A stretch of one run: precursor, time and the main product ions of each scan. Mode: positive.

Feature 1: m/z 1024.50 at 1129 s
        mass       height
     521.197          376
     534.316          288
     616.184          311
     680.406          366
     741.534          321
     948.167          362
    1001.522          298
    1001.590          296
    1002.505          619
    1003.371          298
    1003.613          321
    1004.225          345
    1004.623          543
    1006.682          423
    1007.514          299
    1007.644          446
    1008.073          297
    1009.518          346
    1010.100          396
    1011.689          523
    1015.426          300
    1015.492          299
    1015.616          347
    1016.560          999
    1017.245          248
    1017.532          646
    1018.533          249
    1020.499          249
    1020.653          498
    1021.659          398
    1022.663          426

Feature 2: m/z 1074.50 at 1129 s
        mass       height
     974.090          302
     992.076          305
     994.091          458
    1051.889          314
    1052.452          261
    1052.873          523
    1053.601          369
    1053.701          237
    1053.817          262
    1054.082          680
    1054.291          290
    1054.849          262
    1058.067          397
    1058.479          367
    1059.322          472
    1059.473          262
    1059.900          315
    1061.571          263
    1062.601          370
    1062.687          238
    1063.569          999
    1064.651          316
    1065.472          239
    1066.555          530
    1068.574          369
    1068.780          316
    1069.584          475
    1069.827          582
    1070.478          264
    1070.752          317
    1070.926          317
    1071.153          475
    1071.652          264
    1072.688          264

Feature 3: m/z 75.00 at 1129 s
        mass       height
      51.022           33
      53.001          105
      53.038           82
      54.041           17
      55.021           17
      55.055           17
      57.055           15
      57.072           18
      58.037           18
      58.062           18
      59.051          999
      60.051          131
      60.080           45
      61.029          109
      65.039           25
      68.052           25
      69.046          203
      70.067           46
      72.045           49
      72.083           23
      73.070           36

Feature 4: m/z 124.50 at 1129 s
        mass       height
      51.022           83
      53.038           62
      55.054           51
      58.066          707
      59.050          454
      59.073          167
      60.047           45
      61.027           66
      62.929           55
      65.038          255
      67.042           66
      69.071           54
      71.056           58
      72.083          173
      73.065          237
      74.065           50
      77.038          176
      80.048          138
      81.071           62
      89.060           77
      91.053          209
      93.060          145
      95.085           49
     103.053           78
     106.065           71
     108.083          100
     109.014           72
     109.078           80
     114.092           49
     117.066          129
     118.087          999
     119.089          161
     120.081           80
     121.027          200
     121.080           76
     122.094          220

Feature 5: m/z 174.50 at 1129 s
        mass       height
      57.070          160
      59.050           97
      67.052           95
      73.063          130
      77.038          242
      81.069          122
      91.055          104
      93.067          161
     102.089          202
     105.032          298
     105.067          136
     107.050          195
     112.894          148
     117.064          100
     121.097           95
     130.066          106
     133.065          103
     133.099           96
     135.041          429
     135.108          161
     143.073           98
     149.019          591
     149.112          133
     150.023          157
     152.141          106
     156.067          120
     157.084          133
     158.094          114
     158.152          999
     159.155          110
     161.093          122
     162.108          109
     163.040          177
     163.077          131
     163.127          135
     171.148          112

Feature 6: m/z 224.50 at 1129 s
        mass       height
      57.069          158
      69.070          147
      73.063          133
      77.038          177
      91.054          214
     109.100          162
     119.048          177
     119.084          248
     121.030          127
     129.068          139
     135.075          130
     141.000          154
     145.073          139
     145.101          135
     149.023          971
     157.099          131
     158.027          245
     159.067          200
     161.092          228
     165.057          204
     173.084          176
     177.053          173
     177.127          308
     178.130          139
     195.118          207
     203.143          144
     204.138          276
     205.160          999
     206.164          161
     207.169          208
     211.164          172
     213.177          126
     217.110          234
     219.173          245
     220.181          541
     222.107          183

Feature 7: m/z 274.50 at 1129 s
        mass       height
      57.070           38
      81.071           18
      93.071           17
     109.101           22
     119.086           22
     121.029           41
     133.101           38
     135.120           22
     147.115           41
     149.024          999
     149.133           20
     150.026          115
     151.113           29
     161.096           31
     179.106           18
     189.126           18
     197.134           19
     201.047           36
     203.109           17
     205.089           75
     217.199           25
     219.134           23
     221.121           19
     235.170           18
     239.155           17
     241.174           31
     252.184           17
     253.218           44
     254.235           17
     255.180           22
     256.304          123
     257.311           22
     259.208           29
     263.243           21
     270.283           31
     270.317           32

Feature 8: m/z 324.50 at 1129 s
        mass       height
      81.067           61
      91.053          123
     105.033          241
     112.897          103
     113.058           57
     114.892           61
     119.084           67
     121.099           59
     131.080           85
     133.099           70
     145.103           77
     147.079          339
     157.099           58
     161.135           56
     163.074          999
     164.080           98
     171.115           82
     177.122           63
     279.232           92
     281.203           65
     282.242           56
     295.220           72
     301.145          101
     304.303          255
     305.155           61
     305.292          132
     307.244           73
     309.184           76
     309.239           86
     311.247          110
     312.334           56
     313.238          185
     317.113          119
     317.207          165
     318.166           64
     320.258           86

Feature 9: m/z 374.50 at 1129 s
        mass       height
      57.069           81
      85.027           84
     101.095           82
     105.032          127
     143.009           57
     147.079           42
     149.023          143
     163.074          999
     164.078          151
     195.130           49
     199.072          492
     257.070           44
     281.248           54
     299.161          670
     300.162          130
     301.253           63
     303.260           38
     305.246           62
     329.247          122
     330.243           38
     333.284           39
     341.269           85
     343.153           72
     347.257          142
     351.198           60
     351.300           44
     355.075           66
     355.281          167
     356.281           40
     359.288           47
     365.134          197
     365.263           44
     366.282           47
     367.222           58
     368.281           44
     371.237           48

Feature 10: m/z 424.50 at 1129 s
        mass       height
      85.027          172
     197.080          140
     199.071          181
     223.061          113
     227.203           80
     241.071          133
     295.110           79
     297.137           98
     299.164          124
     300.163          104
     341.265           83
     371.211           74
     377.299           73
     385.312           98
     391.292           73
     395.315           78
     399.248          471
     400.254          311
     400.343          999
     401.258          114
     401.347          559
     402.350          116
     403.224          192
     403.310           94
     404.230           75
     407.270           76
     408.294           93
     409.291          141
     410.304           78
     411.253          385
     412.256           93
     413.251          118
     417.294          137
     419.239          111
     421.228          389
     422.237          125

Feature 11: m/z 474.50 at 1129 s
        mass       height
     149.055          120
     151.073          146
     169.049          268
     184.073          281
     195.066          299
     197.082          144
     223.059          298
     239.053          174
     241.072          880
     242.074          130
     295.110          147
     297.134          700
     341.018          261
     343.014          114
     369.190          204
     371.207          894
     372.212          235
     429.091          184
     445.123          312
     445.282          439
     446.120          136
     447.351          115
     455.221          207
     456.225          130
     457.203          140
     457.291          194
     459.321          154
     461.329          208
     462.307          166
     463.347          125
     464.313          158
     465.252          194
     465.348          151
     467.264          999
     468.261          320
     469.267          122

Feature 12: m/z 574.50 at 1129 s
        mass       height
      99.081          261
     133.085          203
     157.123          983
     215.165          410
     341.303          999
     550.402          202
     550.621          573
     551.355          250
     551.637          261
     552.507          261
     553.334          478
     554.351          365
     555.352          217
     557.341          292
     558.358          188
     559.282          197
     559.353          214
     559.464          588
     560.307          448
     561.308          323
     561.481          288
     562.326          328
     563.338          363
     564.432          254
     565.322          398
     567.343          214
     569.328          978
     569.435          257
     570.334          250
     571.346          620

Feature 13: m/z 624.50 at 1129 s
        mass       height
     221.083           74
     281.050           48
     341.302          343
     342.304           50
     355.068          247
     356.067          118
     357.068           62
     533.344           44
     565.314           58
     566.300           49
     583.325          143
     584.322           77
     600.456          105
     601.466           53
     602.392           43
     603.402           61
     604.407           70
     605.348           83
     607.369           74
     609.355           56
     610.182          341
     610.426           60
     611.183          249
     612.180          202
     613.183          103
     613.341           54
     614.189           56
     615.449           76
     616.173          321
     616.441           43
     617.169          229
     618.186           61
     619.380          999
     620.391          615
     621.385          275
     622.389           91

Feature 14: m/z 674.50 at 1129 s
        mass       height
     133.086          262
     227.201          242
     341.021          272
     355.072          215
     381.104          274
     429.094          346
     430.092          222
     437.208          230
     521.182          213
     600.475          279
     616.177          999
     617.174          415
     635.385          268
     651.297          213
     651.398          271
     652.432          341
     653.399          487
     654.135          230
     654.455          521
     655.367          300
     655.439          350
     657.366          531
     659.410          411
     660.443          231
     661.376          275
     663.451          240
     664.139          275
     664.452          551
     665.461          362
     666.441          293
     667.445          233
     671.300          286
     672.437          234

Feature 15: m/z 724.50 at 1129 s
        mass       height
     184.075          774
     185.074           46
     227.202           66
     421.233           38
     682.460           66
     683.453           41
     701.380           49
     703.368           44
     703.578          999
     704.582          427
     705.584          172
     706.446           42
     706.550           53
     707.440           51
     708.432           35
     708.490           44
     709.338           40
     709.421           37
     710.346           39
     712.457           42
     713.393           53
     714.467           42
     714.566           39
     715.450           49
     716.458           44
     717.403           70
     717.584           81
     718.546           50
     719.401          128
     719.586           42
     720.388           57
     720.525           71
     721.391           37

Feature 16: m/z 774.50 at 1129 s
        mass       height
     133.089          146
     184.074          753
     227.203          277
     281.050          161
     307.272          163
     399.251          176
     421.238          180
     437.205          634
     751.475          163
     752.481          177
     753.566          169
     755.511          340
     756.551          999
     757.556          306
     758.220          500
     759.219          172
     759.442          207
     760.229          393
     760.515          193
     760.624          142
     761.618          142
     762.542          320
     763.432          902
     764.442          423
     765.444          287
     766.366          165
     767.551          200
     768.304          157
     768.535          423
     769.531          545

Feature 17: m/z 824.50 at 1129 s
        mass       height
     184.073          203
     355.071           55
     399.249          220
     421.231          155
     437.206          442
     438.206           65
     439.198          126
     467.258           96
     483.234           64
     580.526           59
     802.477           83
     804.523          140
     805.532           63
     806.567          999
     807.455          342
     807.580          257
     808.241           60
     808.440          204
     808.590          147
     809.501          147
     810.517          170
     811.508          150
     813.523           94
     815.424           60
     816.512           80
     816.587           67
     817.460           84
     818.566          100
     819.515           87
     820.485           71
     820.535           67
     822.494           71

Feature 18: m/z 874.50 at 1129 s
        mass       height
     184.073          120
     421.229          153
     437.214          336
     467.270          165
     483.229          274
     577.520          172
     578.527          138
     601.509          129
     602.477          118
     603.517          129
     678.405          250
     777.572          119
     851.480          797
     852.469          210
     852.519          196
     853.493          292
     854.535          231
     855.203          125
     855.524          307
     856.547          160
     856.664          139
     861.536          120
     862.605          999
     863.583          337
     863.634          205
     865.543          190
     866.618          120
     867.901          169
     868.518          141
     870.457          196
     872.526          191

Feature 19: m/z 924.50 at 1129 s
        mass       height
     468.560          281
     483.237          396
     505.211          334
     521.191          339
     542.522          317
     627.522          310
     741.523          337
     746.353          356
     766.316          342
     768.297          309
     796.330          278
     822.307          282
     826.243          479
     872.305          290
     888.223          349
     901.493          391
     903.465          481
     904.628          336
     905.456          334
     905.543          316
     906.485          316
     906.655          730
     908.216          334
     911.496          409
     915.461          484
     916.529          319
     921.468          487
     922.019          732
     922.605          282
     922.642          999

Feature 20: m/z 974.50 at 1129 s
        mass       height
     112.898          442
     470.576          417
     521.182          485
     523.199          395
     620.442          530
     690.384          425
     696.368          453
     714.346          376
     858.227          648
     898.222          516
     951.801          496
     952.982          559
     953.239          685
     953.547          999
     954.587          497
     954.874          658
     956.549          503
     958.158          498
     958.602          531
     959.496          436
     962.158          660
     962.653          814
     963.316          437
     964.542          378
     966.520          879
     966.651          409
     966.751          687
     967.740          438
     969.396          814
     969.571          918
     970.613          440
     971.625          759
     972.829          379

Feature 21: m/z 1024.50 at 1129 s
        mass       height
     112.899          428
     468.570          324
     678.230          519
     936.181          458
     942.184          382
     946.207          460
     956.176          694
     960.141          386
     962.139          701
     974.155          467
    1001.478          394
    1002.704          552
    1003.574          717
    1005.442          474
    1005.737          395
    1006.589          598
    1006.711          359
    1008.879          479
    1010.683          802
    1012.120          480
    1014.490          999
    1017.675          359
    1018.560          398
    1020.730          361
    1021.383          398
    1022.142          602

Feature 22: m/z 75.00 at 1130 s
        mass       height
      50.016           20
      51.021           13
      53.002           95
      53.038           61
      54.005           27
      54.041           41
      55.054           28
      56.049           49
      58.029           14
      58.066           43
      58.868           33
      59.049          999
      60.048           68
      60.083           55
      61.037          113
      67.056           23
      68.051           46
      69.046          206
      70.040           16
      70.066           35
      71.067           31
      72.049           31
      72.081           40

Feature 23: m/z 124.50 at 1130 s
        mass       height
      51.022           58
      55.056          113
      58.066          402
      59.050          378
      59.073          166
      60.047           71
      64.924           49
      65.038          179
      67.054           55
      68.982           59
      69.070           42
      71.050           45
      72.083          112
      73.065          239
      77.039          147
      78.037           47
      79.056           78
      81.068           79
      82.050           42
      91.055           97
      93.059          110
      96.080           43
     100.075           60
     103.053           75
     107.071           52
     108.079           94
     109.011           98
     109.062           42
     109.083           49
     110.074           74
     114.091          104
     115.053           77
     118.087          999
     119.090          126
     121.029          256
     122.095          126

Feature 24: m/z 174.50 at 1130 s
        mass       height
      59.049          127
      65.036           75
      73.064           98
      77.038           99
      81.068           87
      91.052           84
     102.091           94
     105.032          155
     105.069          132
     114.892          112
     117.062           86
     119.085           81
     132.077           76
     133.063          117
     133.101           80
     135.044          192
     135.102          167
     149.022          492
     150.022           75
     150.091           91
     150.124           88
     151.113           75
     153.094          109
     156.089           83
     157.088          188
     158.086          123
     158.152          999
     159.089           78
     159.155          122
     162.111          143
     163.039          164
     163.095           92
     163.127           89
     167.139           76
     170.099          205
     171.148           73

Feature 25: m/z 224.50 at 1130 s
        mass       height
      69.071          176
      73.065          182
      77.039          142
      81.069          135
      91.056          131
     119.085          181
     121.031          129
     121.102          222
     129.068          138
     133.098          176
     135.115          169
     137.091          147
     141.000          134
     145.103          127
     149.024          999
     150.026          134
     155.077          126
     157.094          212
     159.065          336
     161.135          128
     163.094          227
     165.060          228
     173.078          298
     175.152          160
     185.115          137
     204.105          163
     205.159          932
     206.161          174
     207.168          128
     214.088          218
     215.091          136
     217.106          226
     219.174          203
     220.181          276
     221.193          179
     222.117          126

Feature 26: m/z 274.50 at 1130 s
        mass       height
      57.070           33
      69.071           15
      81.071           26
      95.087           16
     112.896           21
     119.083           19
     121.029           29
     121.100           19
     133.101           24
     135.075           15
     135.117           30
     147.116           21
     149.024          999
     150.028           85
     151.029           17
     151.113           23
     161.098           18
     161.134           22
     173.133           18
     197.136           15
     201.048           37
     205.088           79
     217.190           14
     221.115           16
     225.158           20
     233.133           16
     245.233           15
     251.205           25
     253.222           32
     256.299           90
     257.303           39
     259.204           16
     263.237           22
     269.211           15
     270.282           34
     270.315           45

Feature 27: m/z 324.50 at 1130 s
        mass       height
      91.054          128
     105.032          174
     112.894          144
     119.084          138
     131.076          105
     133.094          108
     135.115           79
     145.102          102
     147.079          402
     163.075          999
     164.078          204
     185.133           98
     215.139           82
     231.204          126
     240.270          111
     249.179           82
     253.220           80
     273.177           98
     277.216          104
     279.231          155
     283.245           90
     285.216           90
     291.256          107
     293.216          129
     295.228          222
     296.237           96
     301.140           99
     304.297          452
     305.304          110
     307.257          103
     311.250           85
     312.326          117
     313.235          143
     314.232          136
     317.212          121
     318.215           89

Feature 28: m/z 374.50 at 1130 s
        mass       height
      57.068           78
      85.028           79
     101.095           70
     105.032          123
     129.055           41
     135.117           37
     143.010           50
     149.022          191
     163.075          999
     164.077          175
     199.074          420
     249.189           36
     257.075           69
     277.212           37
     285.223           41
     299.163          679
     300.165           97
     303.229           37
     305.246           65
     306.254           38
     329.245          136
     335.290           37
     341.273           62
     343.152           97
     347.257          107
     351.193           48
     351.253           56
     355.075           47
     355.285          126
     359.290           51
     361.210           38
     363.252           47
     365.136          182
     366.135           42
     366.272           52
     367.221           74

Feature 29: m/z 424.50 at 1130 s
        mass       height
      85.027          153
     112.895           93
     197.079           84
     199.069          107
     241.072          203
     245.132           79
     297.133           96
     299.161          119
     300.167          103
     341.269          121
     357.281           79
     371.206          119
     385.306          105
     389.263           96
     390.271           82
     391.290           82
     395.298           83
     399.246          575
     400.250          357
     400.341          999
     401.255          159
     401.343          518
     403.227          174
     403.316          100
     404.227           84
     405.259          111
     408.286          128
     409.295          157
     411.249          330
     412.252           95
     413.261          135
     419.245          122
     419.322           79
     421.228          424
     421.317           92
     422.229          110

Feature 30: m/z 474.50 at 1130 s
        mass       height
     147.067          153
     149.058          149
     151.075          161
     169.048          281
     184.070          301
     195.065          351
     221.041          144
     223.059          382
     239.053          210
     241.070          878
     297.132          816
     341.016          228
     369.190          246
     371.205          841
     372.207          239
     417.307          145
     419.318          146
     429.087          184
     437.328          151
     445.120          370
     445.277          568
     446.123          148
     447.343          273
     455.219          171
     457.196          244
     457.293          197
     459.327          162
     461.324          263
     462.309          165
     463.277          155
     463.336          207
     465.250          248
     465.349          156
     467.260          999
     468.264          356
     469.278          184

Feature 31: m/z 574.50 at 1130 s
        mass       height
      57.032          193
      99.078          270
     157.121          999
     215.163          372
     341.303          741
     512.420          209
     515.367          173
     517.378          232
     550.375          169
     550.627          689
     551.635          340
     553.331          515
     555.363          208
     559.375          199
     559.472          323
     560.326          428
     560.444          156
     561.323          166
     561.490          290
     562.334          228
     563.349          324
     564.405          172
     565.315          306
     565.438          157
     566.380          162
     567.326          171
     569.316          994
     569.415          274
     570.338          283
     571.263          171
     571.347          312
     572.363          167

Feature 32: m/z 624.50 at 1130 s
        mass       height
     221.087           80
     267.003           56
     281.054           75
     341.307          381
     342.310           95
     355.073          316
     356.073          139
     357.073           83
     415.033           50
     557.167           61
     565.311           74
     583.321          246
     584.322           81
     600.470          120
     602.342           48
     603.410           84
     604.395           58
     605.360           75
     605.464           55
     607.388           58
     609.379           52
     609.437           54
     610.189          391
     610.453           50
     611.188          255
     611.359           58
     612.185          169
     613.204          127
     614.189           50
     615.461           62
     616.175          303
     617.178          140
     617.446          106
     619.386          999
     620.390          522
     621.392          234

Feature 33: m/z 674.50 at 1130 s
        mass       height
     184.073          382
     227.201          474
     341.019          365
     355.074          311
     429.089          500
     600.471          341
     616.177          999
     617.181          382
     651.270          260
     651.402          260
     652.428          439
     653.417          513
     654.140          337
     654.442          290
     655.350          374
     658.377          560
     659.384          440
     660.389          564
     661.278          244
     661.370          611
     663.284          224
     663.437          470
     664.467          659
     665.406          377
     665.466          311
     666.421          245
     670.423          227
     670.491          226
     671.310          275
     671.444          407
     672.356          219

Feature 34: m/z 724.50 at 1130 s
        mass       height
     184.074          749
     185.078           50
     227.200           52
     365.141           42
     381.112           70
     403.215           49
     421.240           40
     437.213           70
     682.456           61
     701.279           64
     702.400           48
     703.427           52
     703.578          999
     704.581          554
     705.585          138
     707.410           39
     707.538           71
     708.487           64
     709.384           90
     712.500           39
     714.501           54
     716.440           57
     716.516           59
     717.577           57
     718.548           79
     719.398          129
     719.550           50
     720.364           49
     720.406           39
     720.541           39
     722.484           39

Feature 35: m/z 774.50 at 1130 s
        mass       height
     184.075          521
     227.202          116
     399.246          118
     421.237          170
     437.209          346
     438.208          148
     751.455          145
     752.510          394
     753.358          129
     753.472          184
     754.173          163
     755.491          119
     756.446          130
     756.548          726
     757.542          434
     758.215          271
     758.472          228
     758.591          190
     759.217          239
     760.227          309
     760.582          163
     762.513          321
     763.426          999
     764.434          354
     765.426          272
     766.447          158
     767.451          120
     767.530          147
     768.530          344
     769.509          202
     770.514          284
     771.489          235
     774.491          115

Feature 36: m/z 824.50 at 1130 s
        mass       height
     184.074          253
     399.252          232
     421.227          131
     437.205          393
     438.207          113
     467.263           82
     483.223          105
     546.332           95
     564.519           83
     800.444           82
     801.432          114
     801.995          123
     804.435          108
     804.548          133
     805.542          136
     806.559          999
     807.450          463
     807.574          360
     808.453          240
     808.541           82
     809.423          111
     809.498          128
     810.496          128
     811.464           87
     813.474          123
     813.548          104
     814.119          107
     814.533           91
     816.541          108
     817.474           92
     818.465          116
     820.477           83
     820.551           87
     821.517          137
     822.541          100
     824.500          117

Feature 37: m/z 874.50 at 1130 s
        mass       height
     417.115          317
     437.218          259
     483.234          310
     521.195          193
     577.525          213
     603.541          251
     616.180          184
     650.493          197
     720.390          188
     798.462          178
     807.424          179
     851.470          947
     851.568          287
     852.469          465
     852.575          236
     853.489          362
     854.493          238
     856.229          217
     856.496          205
     857.517          390
     858.593          237
     859.524          185
     860.519          197
     861.544          197
     862.606          999
     863.553          207
     863.594          311
     864.612          291
     864.777          289
     866.593          209
     867.560          239
     868.541          552
     869.556          426
     870.557          375
     871.025          207
     871.518          332

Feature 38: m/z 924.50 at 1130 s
        mass       height
     634.402          539
     690.371          469
     710.357          669
     741.533          587
     752.337          493
     770.321          471
     808.329          507
     842.241          470
     870.266          661
     884.249          533
     901.513          755
     902.531          541
     903.498          702
     905.514          974
     906.281          731
     907.258          486
     907.541          999
     908.519          699
     908.971          484
     909.529          730
     911.458          707
     914.566          971
     916.586          788
     918.602          435
     921.506          546
     922.009          766
     922.574          790
     922.649          957

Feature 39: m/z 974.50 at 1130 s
        mass       height
     470.570          255
     523.182          329
     530.378          256
     616.180          326
     619.285          292
     692.378          482
     694.386          344
     706.355          312
     710.362          278
     916.201          355
     918.162          299
     950.673          362
     951.538          766
     952.661          282
     953.528          284
     953.617          263
     954.160          305
     954.936          282
     956.159          326
     956.627          244
     960.145          486
     960.513          689
     961.573          404
     962.625          610
     962.979          324
     963.552          999
     964.155          324
     964.659          244
     965.493          368
     966.645          489
     967.635          406
     969.588          429
     970.395          307
     971.527          368
     972.146          368
     972.602          244

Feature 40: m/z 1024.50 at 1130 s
        mass       height
     534.308          448
     741.546          627
     956.185          374
     960.137          525
     974.072          604
    1002.632          460
    1004.077          384
    1005.492          460
    1006.045          732
    1007.467          930
    1007.609          999
    1008.516          538
    1009.638          385
    1011.462          851
    1011.568          385
    1011.721          693
    1012.049          466
    1013.635          385
    1014.087          771
    1014.533          735
    1014.627          585
    1016.528          463
    1017.461          899
    1018.416          386
    1018.731          696
    1020.652          972
    1021.567          702
    1022.659          389

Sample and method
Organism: Homo sapiens
MS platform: TripleTOF 5600+
Method: SWATH positive mode
Material: serum
Clinical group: NASH with hepatocellular carcinoma
Title: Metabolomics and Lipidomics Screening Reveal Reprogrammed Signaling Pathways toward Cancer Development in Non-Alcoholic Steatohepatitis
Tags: NASH, HCC, Cancer, Metabolomics
MassIVE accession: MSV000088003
